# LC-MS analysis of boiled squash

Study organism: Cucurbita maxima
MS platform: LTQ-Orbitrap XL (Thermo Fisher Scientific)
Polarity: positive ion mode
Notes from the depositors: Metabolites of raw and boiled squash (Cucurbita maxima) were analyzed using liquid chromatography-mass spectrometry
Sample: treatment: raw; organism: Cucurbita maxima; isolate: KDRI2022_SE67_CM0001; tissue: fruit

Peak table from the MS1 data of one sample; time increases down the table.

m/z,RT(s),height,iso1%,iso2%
542.321,2488,8.1e4,19,-
541.281,2491,5.0e5,2,-
551.853,2491,9.7e4,-,-
235.172,2492,7.6e4,-,-
235.176,2494,2.3e5,-,-
235.174,2497,2.4e5,-,-
146.980,2500,5.6e5,-,-
358.368,2502,2.3e5,22,-
204.087,2508,1.1e5,-,-
599.409,2511,6.7e5,44,9
235.188,2513,1.0e5,-,-
235.169,2513,8.4e4,18,-
235.185,2526,2.8e5,-,-
235.175,2526,2.3e5,-,-
170.096,2529,5.2e5,-,-
1101.696,2530,4.9e5,-,-
277.216,2530,2.2e5,18,-
541.615,2530,1.5e5,-,-
341.251,2535,1.2e5,-,-
213.148,2538,1.8e5,13,-
381.243,2540,1.3e5,20,-
542.321,2540,7.2e4,26,-
235.191,2541,1.1e5,12,-
146.980,2543,5.6e5,-,-
476.275,2548,2.4e5,23,-
102.091,2548,2.3e5,-,-
376.046,2548,8.7e4,-,-
236.178,2554,1.7e5,-,-
235.186,2565,2.2e5,-,-
599.409,2565,1.1e5,48,-
480.308,2572,5.1e5,24,2
235.176,2575,1.4e5,-,-
235.191,2575,8.7e4,14,-
798.565,2580,1.1e5,-,-
102.091,2594,2.3e5,-,-
235.190,2595,9.6e4,-,-
235.169,2595,8.9e4,-,-
235.185,2599,2.7e5,-,-
534.364,2602,1.5e5,29,-
539.319,2602,1.3e5,33,-
499.326,2602,8.8e4,33,-
235.191,2606,9.7e4,16,-
235.175,2608,2.8e5,-,-
102.128,2611,2.3e5,-,-
378.045,2611,7.3e4,-,-
146.980,2613,5.8e5,-,-
480.308,2622,2.3e5,22,-
619.436,2625,7.8e4,48,-
360.362,2628,2.3e5,25,-
235.175,2633,2.2e5,-,-
235.186,2635,2.9e5,-,-
1118.723,2635,2.2e5,78,-
378.044,2635,7.2e4,-,-
293.211,2636,8.6e4,23,-
235.175,2639,3.2e5,-,-
235.185,2639,2.6e5,-,-
534.364,2641,1.0e5,25,-
539.319,2641,9.0e4,31,-
146.980,2644,6.2e5,-,-
235.191,2656,1.1e5,-,-
279.232,2666,1.0e5,19,-
146.980,2670,6.7e5,-,-
236.178,2672,1.8e5,-,-
235.169,2681,7.9e4,-,-
146.980,2684,5.9e5,-,-
235.187,2686,1.7e5,-,-
146.980,2689,6.4e5,-,-
358.980,2706,6.9e5,11,32
655.031,2708,1.6e5,13,56
146.980,2715,6.1e5,-,-
1102.700,2721,3.1e5,-,-
235.175,2721,2.8e5,-,-
146.980,2723,7.0e5,-,-
235.187,2723,2.4e5,-,-
235.168,2723,1.0e5,-,-
708.511,2723,9.8e4,49,-
235.191,2728,1.1e5,14,-
786.601,2729,1.2e5,-,-
692.523,2735,8.8e4,-,-
235.176,2737,2.5e5,-,-
235.175,2738,2.4e5,-,-
295.227,2740,1.8e5,17,-
338.266,2746,2.0e5,18,-
235.174,2748,1.8e5,-,-
664.491,2751,1.3e5,-,-
518.322,2752,2.1e5,28,-
146.980,2757,7.2e5,-,-
235.191,2757,1.0e5,-,-
235.185,2759,2.7e5,-,-
235.175,2759,2.6e5,-,-
235.176,2762,2.0e5,-,-
295.227,2765,1.8e5,21,-
406.329,2771,1.1e5,23,-
544.337,2771,7.5e4,31,-
522.355,2772,5.5e5,30,4
583.414,2772,2.9e5,42,11
601.425,2772,2.8e5,50,9
618.428,2772,1.8e5,48,10
235.169,2772,1.1e5,14,-
565.404,2772,7.2e4,39,-
